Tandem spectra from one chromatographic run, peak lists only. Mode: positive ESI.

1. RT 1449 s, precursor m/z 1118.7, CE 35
629.5 (591), 1017.4 (350), 1046.6 (999), 1100.3 (254)

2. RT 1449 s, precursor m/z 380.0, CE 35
312.0 (999)

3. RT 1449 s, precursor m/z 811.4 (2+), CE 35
666.4 (122), 680.3 (697), 722.9 (174), 736.7 (999), 737.5 (387), 788.6 (246), 1066.5 (87), 1164.5 (89), 1165.6 (163), 1222.6 (91)

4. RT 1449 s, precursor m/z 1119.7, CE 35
747.6 (251), 939.4 (999), 1019.3 (187), 1073.5 (235), 1091.5 (172), 1100.8 (380)

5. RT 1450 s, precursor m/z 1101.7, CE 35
339.2 (67), 485.3 (201), 486.3 (61), 607.4 (60), 647.2 (323), 665.3 (999), 891.5 (86), 970.4 (57), 1043.5 (172), 1083.6 (303)

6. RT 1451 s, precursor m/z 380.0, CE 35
311.9 (999)

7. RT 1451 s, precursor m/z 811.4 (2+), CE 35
666.2 (213), 680.1 (680), 681.0 (144), 722.6 (175), 736.3 (713), 737.0 (999), 788.5 (174), 1065.5 (133), 1164.5 (229), 1165.6 (157)

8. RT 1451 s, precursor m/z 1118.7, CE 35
452.7 (778), 761.8 (207), 765.4 (999), 895.8 (178), 908.9 (189), 911.0 (325), 987.7 (284), 1060.6 (780)

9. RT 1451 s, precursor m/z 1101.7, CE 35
339.3 (48), 485.2 (179), 486.3 (77), 607.4 (91), 647.3 (277), 665.3 (999), 891.4 (81), 892.4 (67), 1043.4 (186), 1083.7 (320)

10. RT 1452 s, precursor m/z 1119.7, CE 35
422.4 (328), 750.9 (150), 777.9 (999), 829.5 (219), 910.3 (154), 939.4 (218), 946.3 (184), 973.2 (215), 1027.4 (328), 1075.7 (176)

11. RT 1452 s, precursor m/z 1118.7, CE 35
650.7 (87), 988.1 (391), 990.3 (185), 1001.0 (999), 1054.8 (128), 1058.1 (229)

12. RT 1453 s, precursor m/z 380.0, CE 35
311.9 (999)

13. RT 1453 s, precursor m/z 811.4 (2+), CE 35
666.1 (163), 680.2 (635), 681.0 (155), 722.8 (179), 736.5 (590), 737.1 (999), 788.3 (225), 1065.5 (85), 1164.5 (137), 1165.5 (190)

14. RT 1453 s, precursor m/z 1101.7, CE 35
485.3 (163), 486.4 (86), 504.2 (56), 607.2 (93), 647.2 (326), 665.2 (999), 891.3 (82), 970.5 (59), 1043.4 (187), 1083.7 (310)

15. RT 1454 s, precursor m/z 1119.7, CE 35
551.5 (792), 647.4 (284), 830.6 (638), 920.7 (356), 999.3 (284), 1012.2 (184), 1040.7 (672), 1082.4 (999), 1101.7 (360), 1103.0 (284)

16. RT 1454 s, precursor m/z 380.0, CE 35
312.0 (999)

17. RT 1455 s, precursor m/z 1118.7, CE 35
526.1 (145), 868.8 (201), 880.7 (340), 987.9 (311), 1013.7 (999), 1021.6 (332), 1064.2 (430), 1072.7 (284), 1087.2 (224), 1100.2 (102)

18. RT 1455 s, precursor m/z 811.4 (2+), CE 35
680.2 (494), 681.0 (159), 722.8 (146), 736.7 (999), 737.5 (280), 788.4 (223), 793.7 (89), 1164.5 (112), 1165.6 (177), 1222.6 (113)

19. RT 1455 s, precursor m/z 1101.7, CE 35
339.2 (52), 485.3 (210), 486.3 (72), 607.3 (109), 647.3 (300), 665.3 (999), 891.5 (66), 970.3 (49), 1043.4 (181), 1083.6 (290)

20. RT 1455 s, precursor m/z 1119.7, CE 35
785.2 (45), 795.5 (78), 931.4 (61), 957.0 (154), 963.1 (80), 1092.0 (48), 1099.2 (306), 1102.0 (999)

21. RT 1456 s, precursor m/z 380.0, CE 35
311.4 (82), 312.0 (999)

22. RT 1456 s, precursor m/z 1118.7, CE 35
760.7 (306), 892.3 (224), 1001.3 (999), 1029.6 (310)

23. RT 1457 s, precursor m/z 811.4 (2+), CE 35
680.1 (428), 681.0 (93), 722.7 (117), 736.6 (999), 737.5 (140), 788.2 (153), 793.3 (78), 1065.4 (70), 1164.5 (112), 1165.6 (117)

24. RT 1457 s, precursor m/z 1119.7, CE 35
795.4 (982), 820.4 (423), 879.7 (749), 962.8 (330), 1054.7 (679), 1059.8 (999), 1072.7 (254), 1084.0 (343)

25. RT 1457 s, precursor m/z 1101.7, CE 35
485.3 (200), 486.2 (70), 607.3 (111), 647.4 (282), 665.3 (999), 891.5 (77), 892.4 (82), 970.5 (64), 1043.5 (192), 1083.6 (295)

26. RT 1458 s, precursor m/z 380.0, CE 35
311.9 (999)

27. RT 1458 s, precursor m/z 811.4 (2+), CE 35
666.1 (222), 680.1 (743), 681.0 (142), 722.6 (182), 736.3 (776), 737.1 (999), 788.1 (228), 793.7 (133), 1164.5 (245), 1165.6 (181)

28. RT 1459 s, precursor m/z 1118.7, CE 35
600.6 (286), 794.6 (642), 857.2 (999), 939.2 (646), 940.1 (580), 1020.0 (498), 1082.0 (707)

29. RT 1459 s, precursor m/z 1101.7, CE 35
485.2 (205), 486.2 (73), 607.4 (72), 647.3 (309), 665.3 (999), 891.4 (75), 892.4 (64), 970.5 (59), 1043.4 (190), 1083.5 (317)

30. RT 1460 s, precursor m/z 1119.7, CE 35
534.6 (611), 638.2 (697), 891.8 (532), 908.3 (254), 921.2 (436), 939.2 (706), 1040.2 (295), 1075.5 (999), 1091.7 (131), 1097.8 (826)

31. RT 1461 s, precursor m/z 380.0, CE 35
312.0 (999)

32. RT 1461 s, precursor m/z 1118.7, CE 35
989.4 (405), 994.8 (200), 1021.7 (999), 1101.0 (292), 1103.2 (692)

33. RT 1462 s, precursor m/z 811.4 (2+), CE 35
666.2 (131), 680.2 (562), 680.9 (123), 722.8 (180), 736.3 (379), 737.0 (999), 788.3 (188), 794.1 (106), 1164.5 (125), 1165.6 (215)

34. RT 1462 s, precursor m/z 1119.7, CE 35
709.9 (192), 788.7 (146), 830.9 (314), 962.6 (329), 993.3 (639), 1066.7 (999), 1068.0 (458), 1091.7 (599), 1099.3 (733), 1101.5 (230)

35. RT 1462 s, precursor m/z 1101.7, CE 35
485.3 (167), 486.3 (93), 607.2 (95), 647.3 (251), 665.3 (999), 891.3 (68), 892.3 (69), 970.4 (53), 1043.6 (176), 1083.6 (292)

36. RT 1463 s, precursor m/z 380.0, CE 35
312.0 (999)

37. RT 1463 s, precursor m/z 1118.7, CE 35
622.2 (274), 794.3 (239), 856.8 (434), 892.6 (179), 912.5 (223), 962.5 (93), 980.4 (199), 1020.9 (94), 1100.1 (332), 1103.4 (999)

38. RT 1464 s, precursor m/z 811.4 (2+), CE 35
666.2 (112), 679.8 (192), 680.5 (390), 723.2 (102), 736.7 (999), 737.5 (265), 788.2 (153), 1164.5 (112), 1165.5 (153), 1222.6 (77)

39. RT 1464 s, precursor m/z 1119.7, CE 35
382.0 (118), 761.6 (355), 880.0 (830), 980.7 (264), 1023.9 (85), 1040.4 (880), 1088.2 (217), 1101.7 (999)

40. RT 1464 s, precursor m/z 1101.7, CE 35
339.3 (79), 485.3 (165), 486.3 (123), 607.3 (98), 647.4 (272), 665.3 (999), 891.3 (65), 892.2 (60), 1043.4 (192), 1083.6 (350)

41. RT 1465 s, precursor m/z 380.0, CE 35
311.9 (999)

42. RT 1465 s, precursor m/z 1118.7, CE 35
362.9 (407), 570.7 (274), 609.3 (193), 900.5 (999), 991.5 (108), 1079.6 (230), 1082.6 (596)

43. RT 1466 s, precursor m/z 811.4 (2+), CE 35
666.5 (154), 680.2 (534), 681.0 (169), 723.1 (163), 736.7 (999), 737.6 (342), 788.3 (221), 793.5 (93), 1164.6 (122), 1165.6 (145)

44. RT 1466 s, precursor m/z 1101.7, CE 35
339.3 (53), 485.3 (200), 486.3 (106), 607.3 (91), 647.3 (224), 665.3 (999), 891.4 (80), 892.4 (64), 1043.5 (189), 1083.6 (312)

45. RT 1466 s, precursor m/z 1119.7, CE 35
477.6 (400), 556.2 (340), 615.4 (689), 659.1 (999), 1000.4 (89), 1062.9 (604), 1098.6 (417)

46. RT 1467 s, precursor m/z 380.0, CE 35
312.0 (999)

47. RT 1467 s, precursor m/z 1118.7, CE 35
363.6 (133), 483.6 (213), 654.8 (332), 667.5 (999), 798.4 (546), 1046.8 (358)

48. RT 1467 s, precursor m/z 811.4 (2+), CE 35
666.2 (122), 680.2 (424), 680.8 (91), 722.8 (124), 736.6 (999), 737.5 (256), 788.3 (129), 793.2 (71), 1164.6 (140), 1165.6 (134)

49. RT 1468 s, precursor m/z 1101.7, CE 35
485.3 (223), 486.2 (76), 607.2 (96), 647.3 (311), 664.8 (99), 665.4 (999), 891.5 (78), 892.4 (80), 1043.4 (207), 1083.7 (295)

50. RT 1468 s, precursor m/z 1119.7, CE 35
602.5 (999), 683.6 (614), 760.9 (126), 830.4 (738), 918.7 (316), 1008.6 (425), 1092.5 (477)

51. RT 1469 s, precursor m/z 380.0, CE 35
311.9 (999)

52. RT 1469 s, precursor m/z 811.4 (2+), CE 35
666.5 (139), 680.1 (632), 681.0 (192), 722.7 (175), 736.3 (497), 737.0 (999), 788.1 (225), 1065.5 (93), 1164.6 (138), 1165.5 (189)

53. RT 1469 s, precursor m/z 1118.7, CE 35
523.2 (419), 580.4 (592), 668.6 (285), 858.8 (626), 1052.2 (999)

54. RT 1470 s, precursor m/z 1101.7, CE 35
339.3 (56), 485.3 (123), 486.2 (52), 607.3 (71), 647.3 (267), 665.3 (999), 891.3 (37), 892.4 (96), 1043.4 (176), 1083.6 (230)

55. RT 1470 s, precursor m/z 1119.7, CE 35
617.4 (247), 777.7 (107), 781.4 (149), 822.0 (813), 823.3 (284), 993.3 (217), 1056.5 (999), 1064.2 (234), 1091.5 (160), 1103.8 (142)

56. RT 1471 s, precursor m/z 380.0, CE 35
312.0 (999)

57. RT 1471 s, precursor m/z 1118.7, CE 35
417.1 (114), 454.3 (159), 700.2 (371), 826.8 (626), 1100.3 (999)

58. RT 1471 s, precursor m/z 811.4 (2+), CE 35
666.6 (95), 680.2 (599), 680.8 (115), 722.7 (136), 736.7 (999), 737.5 (265), 788.2 (173), 793.5 (129), 1164.8 (119), 1165.6 (152)

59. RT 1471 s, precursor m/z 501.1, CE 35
243.0 (72), 297.1 (21), 371.9 (999), 426.0 (46)

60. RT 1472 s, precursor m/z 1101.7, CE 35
485.3 (186), 504.3 (55), 607.3 (99), 647.4 (250), 665.3 (999), 891.5 (95), 892.5 (59), 970.5 (61), 1043.4 (208), 1083.6 (330)

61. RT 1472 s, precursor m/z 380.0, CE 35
312.0 (999)

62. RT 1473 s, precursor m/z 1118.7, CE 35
469.4 (298), 798.2 (123), 895.2 (999), 985.3 (701), 1020.5 (124)

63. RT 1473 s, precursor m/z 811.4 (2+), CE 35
666.2 (92), 680.1 (419), 681.0 (75), 722.7 (151), 736.7 (999), 737.5 (135), 788.2 (180), 1065.5 (64), 1164.5 (127), 1165.6 (113)

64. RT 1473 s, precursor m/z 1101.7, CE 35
339.2 (52), 485.3 (169), 486.3 (75), 607.3 (89), 647.3 (315), 665.2 (999), 891.4 (64), 970.4 (73), 1043.5 (166), 1083.5 (322)

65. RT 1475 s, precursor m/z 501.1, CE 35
243.0 (73), 372.0 (999), 426.2 (40)

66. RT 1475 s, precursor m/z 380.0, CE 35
311.9 (999)

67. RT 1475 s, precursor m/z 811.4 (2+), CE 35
666.1 (107), 679.8 (270), 680.5 (351), 722.8 (120), 736.6 (999), 737.5 (228), 788.2 (168), 793.1 (66), 1164.5 (162), 1165.5 (135)

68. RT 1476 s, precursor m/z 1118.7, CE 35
681.2 (132), 748.8 (272), 817.5 (345), 922.7 (164), 956.6 (259), 999.9 (586), 1086.9 (280), 1100.6 (335), 1103.0 (999)

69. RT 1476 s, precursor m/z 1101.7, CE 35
485.3 (200), 486.3 (102), 607.4 (116), 632.3 (42), 647.4 (354), 665.3 (999), 891.4 (79), 892.5 (44), 1043.3 (199), 1083.6 (321)

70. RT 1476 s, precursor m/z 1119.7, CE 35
600.6 (712), 822.4 (982), 837.3 (664), 864.8 (587), 877.8 (999), 895.4 (508), 939.4 (572), 1104.2 (134)

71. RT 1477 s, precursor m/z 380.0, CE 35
311.9 (999)

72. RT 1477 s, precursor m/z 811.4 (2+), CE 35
666.2 (128), 680.1 (456), 681.0 (102), 722.6 (102), 736.7 (999), 737.5 (146), 788.3 (144), 793.6 (103), 1164.6 (161), 1165.7 (133)

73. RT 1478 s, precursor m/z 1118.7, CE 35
501.2 (305), 620.4 (140), 811.1 (324), 854.5 (285), 945.9 (259), 1082.2 (180), 1088.3 (999), 1091.9 (302), 1101.4 (88)

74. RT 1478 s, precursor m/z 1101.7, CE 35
485.3 (195), 486.3 (89), 607.4 (89), 647.4 (338), 665.2 (999), 891.3 (65), 892.3 (62), 970.4 (53), 1043.4 (207), 1083.5 (362)

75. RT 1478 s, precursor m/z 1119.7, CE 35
808.5 (906), 822.4 (978), 823.4 (732), 833.7 (369), 895.1 (526), 925.2 (892), 939.3 (439), 1006.8 (475), 1101.7 (999), 1119.8 (280)

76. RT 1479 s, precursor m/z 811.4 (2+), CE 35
666.2 (147), 679.9 (207), 680.6 (439), 722.8 (178), 736.7 (999), 737.5 (251), 788.3 (155), 793.6 (95), 1164.5 (133), 1165.6 (151)

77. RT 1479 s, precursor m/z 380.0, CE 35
311.9 (999)

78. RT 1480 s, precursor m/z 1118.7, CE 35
822.4 (999), 1091.5 (692)

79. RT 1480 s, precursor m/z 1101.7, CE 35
339.3 (61), 485.3 (151), 486.3 (72), 607.2 (73), 647.4 (309), 665.3 (999), 745.3 (54), 970.4 (53), 1043.4 (150), 1083.6 (281)

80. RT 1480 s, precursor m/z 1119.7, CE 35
609.5 (253), 895.4 (181), 907.2 (307), 925.6 (362), 978.1 (337), 1026.7 (210), 1041.4 (275), 1055.5 (210), 1091.9 (999), 1100.3 (220)

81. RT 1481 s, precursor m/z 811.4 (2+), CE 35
666.2 (115), 679.8 (198), 680.5 (303), 722.7 (129), 736.7 (999), 737.5 (243), 788.0 (100), 788.7 (101), 1164.5 (101), 1165.5 (129)

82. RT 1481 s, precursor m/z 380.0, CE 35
311.9 (999)

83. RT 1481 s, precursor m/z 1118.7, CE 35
551.1 (274), 666.8 (934), 809.1 (743), 892.3 (714), 1004.9 (880), 1091.6 (999), 1100.7 (465), 1118.9 (198)

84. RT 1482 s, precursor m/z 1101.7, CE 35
485.3 (231), 486.3 (87), 607.2 (88), 647.4 (329), 665.3 (999), 891.4 (80), 892.4 (66), 970.4 (74), 1043.4 (185), 1083.7 (324)

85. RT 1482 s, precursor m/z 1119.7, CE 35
430.2 (333), 746.0 (850), 752.2 (306), 895.1 (592), 976.4 (773), 1007.5 (110), 1055.6 (999), 1056.2 (422), 1075.6 (228), 1101.4 (669)

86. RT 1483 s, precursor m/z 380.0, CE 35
310.9 (26), 312.0 (999)

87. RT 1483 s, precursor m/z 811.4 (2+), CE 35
666.3 (138), 679.8 (212), 680.5 (408), 723.0 (156), 736.7 (999), 737.5 (298), 787.9 (73), 788.5 (163), 1164.6 (112), 1165.6 (125)

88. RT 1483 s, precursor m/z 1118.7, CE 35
698.4 (231), 822.0 (999), 910.6 (348), 923.9 (460), 1040.5 (262), 1042.5 (224)

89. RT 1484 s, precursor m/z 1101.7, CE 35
485.3 (163), 486.3 (70), 504.3 (55), 607.3 (76), 647.4 (250), 665.3 (999), 892.5 (60), 970.6 (63), 1043.4 (182), 1083.7 (259)

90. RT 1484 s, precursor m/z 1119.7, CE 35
405.8 (323), 503.4 (999), 687.3 (909), 691.3 (769), 810.4 (527), 895.7 (699), 912.4 (306), 1005.7 (763), 1034.3 (355)

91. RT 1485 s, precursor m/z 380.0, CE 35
311.9 (999)

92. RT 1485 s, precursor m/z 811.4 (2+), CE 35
666.2 (143), 680.2 (458), 681.0 (121), 723.0 (140), 736.8 (999), 737.6 (216), 788.2 (165), 1164.5 (88), 1165.5 (121), 1222.6 (74)

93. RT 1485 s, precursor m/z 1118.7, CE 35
636.2 (124), 776.6 (250), 915.0 (81), 922.8 (222), 980.1 (280), 1004.1 (999)

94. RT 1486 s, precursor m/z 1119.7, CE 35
745.8 (999), 825.6 (434), 891.0 (356), 958.4 (354), 997.4 (499), 1038.8 (768), 1067.7 (624), 1097.2 (556), 1098.0 (252), 1101.0 (461)

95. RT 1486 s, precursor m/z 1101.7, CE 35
485.4 (183), 504.2 (65), 607.3 (80), 647.3 (307), 665.2 (999), 891.4 (65), 892.5 (81), 970.4 (64), 1043.4 (180), 1083.6 (268)

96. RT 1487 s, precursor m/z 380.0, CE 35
312.0 (999)

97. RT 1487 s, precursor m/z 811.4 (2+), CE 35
666.5 (101), 680.1 (588), 681.0 (149), 722.7 (154), 736.3 (587), 737.0 (999), 788.6 (170), 794.1 (93), 1164.6 (187), 1165.6 (179)

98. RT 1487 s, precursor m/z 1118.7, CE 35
521.4 (113), 537.6 (199), 611.4 (466), 676.8 (225), 1091.9 (66), 1097.7 (999)

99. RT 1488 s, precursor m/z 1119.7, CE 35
750.5 (445), 849.6 (642), 924.1 (999), 990.4 (444), 1004.6 (495), 1009.9 (420), 1064.0 (423), 1091.8 (464), 1101.6 (404)

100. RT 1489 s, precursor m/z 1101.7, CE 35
339.2 (75), 485.3 (165), 486.4 (60), 607.2 (112), 647.3 (283), 665.3 (999), 891.4 (72), 892.4 (56), 1043.3 (168), 1083.7 (302)

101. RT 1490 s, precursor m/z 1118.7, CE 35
508.1 (506), 552.5 (485), 649.3 (373), 928.3 (290), 937.5 (999), 989.7 (468), 1001.4 (377), 1098.8 (312)

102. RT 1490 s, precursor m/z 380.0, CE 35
312.0 (999)

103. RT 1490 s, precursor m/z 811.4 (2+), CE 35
666.6 (111), 680.1 (474), 680.8 (101), 722.4 (91), 723.1 (94), 736.7 (999), 737.5 (240), 788.2 (207), 1164.6 (123), 1165.6 (166)

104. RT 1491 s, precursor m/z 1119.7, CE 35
465.3 (901), 871.7 (129), 919.1 (312), 978.5 (133), 995.5 (150), 1047.9 (81), 1062.8 (999), 1082.3 (247), 1083.0 (239), 1101.2 (244)

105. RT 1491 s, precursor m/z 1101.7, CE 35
485.3 (137), 486.2 (71), 504.3 (43), 607.3 (91), 647.4 (306), 665.3 (999), 891.4 (62), 892.5 (65), 1043.4 (200), 1083.5 (281)

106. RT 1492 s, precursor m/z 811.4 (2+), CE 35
666.5 (91), 680.2 (469), 681.0 (127), 722.8 (143), 736.7 (999), 737.5 (266), 788.3 (181), 793.4 (81), 1164.5 (91), 1165.6 (132)

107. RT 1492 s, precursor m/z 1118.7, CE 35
876.3 (330), 1054.5 (230), 1084.3 (999), 1089.5 (557)

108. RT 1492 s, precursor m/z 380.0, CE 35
311.9 (999)

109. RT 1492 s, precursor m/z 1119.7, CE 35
729.4 (693), 964.2 (423), 1039.5 (617), 1065.2 (88), 1087.4 (122), 1092.2 (999), 1101.2 (234)

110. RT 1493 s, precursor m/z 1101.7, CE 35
339.2 (55), 485.3 (166), 486.2 (80), 607.4 (68), 647.3 (280), 665.3 (999), 891.4 (50), 892.3 (72), 1043.5 (155), 1083.7 (269)

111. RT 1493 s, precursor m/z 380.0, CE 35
311.9 (999)

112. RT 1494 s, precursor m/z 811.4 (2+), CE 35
666.2 (73), 680.2 (358), 681.0 (116), 723.0 (114), 737.0 (999), 788.3 (119), 789.1 (99), 793.7 (65), 1164.6 (96), 1165.6 (141)

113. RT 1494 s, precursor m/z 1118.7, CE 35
399.1 (110), 500.2 (149), 650.1 (625), 664.2 (470), 1008.5 (448), 1068.3 (999)

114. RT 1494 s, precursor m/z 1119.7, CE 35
648.3 (205), 906.5 (381), 921.6 (342), 957.1 (155), 1006.6 (999), 1011.2 (472), 1040.5 (806), 1101.4 (138), 1102.0 (645), 1105.0 (195)

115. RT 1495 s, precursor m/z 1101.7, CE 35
485.3 (179), 486.2 (75), 504.3 (76), 607.3 (99), 647.2 (250), 665.2 (999), 891.4 (63), 892.4 (57), 1043.4 (145), 1083.7 (314)

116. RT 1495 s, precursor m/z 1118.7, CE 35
551.3 (257), 609.4 (353), 830.5 (409), 893.2 (388), 956.5 (613), 965.0 (952), 986.0 (171), 1013.8 (360), 1101.1 (999)

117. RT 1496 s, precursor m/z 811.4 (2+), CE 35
666.1 (118), 680.1 (476), 681.0 (89), 722.7 (146), 736.7 (999), 737.5 (179), 787.8 (101), 788.4 (110), 1164.5 (152), 1165.6 (126)

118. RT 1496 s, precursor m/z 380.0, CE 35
311.9 (999)

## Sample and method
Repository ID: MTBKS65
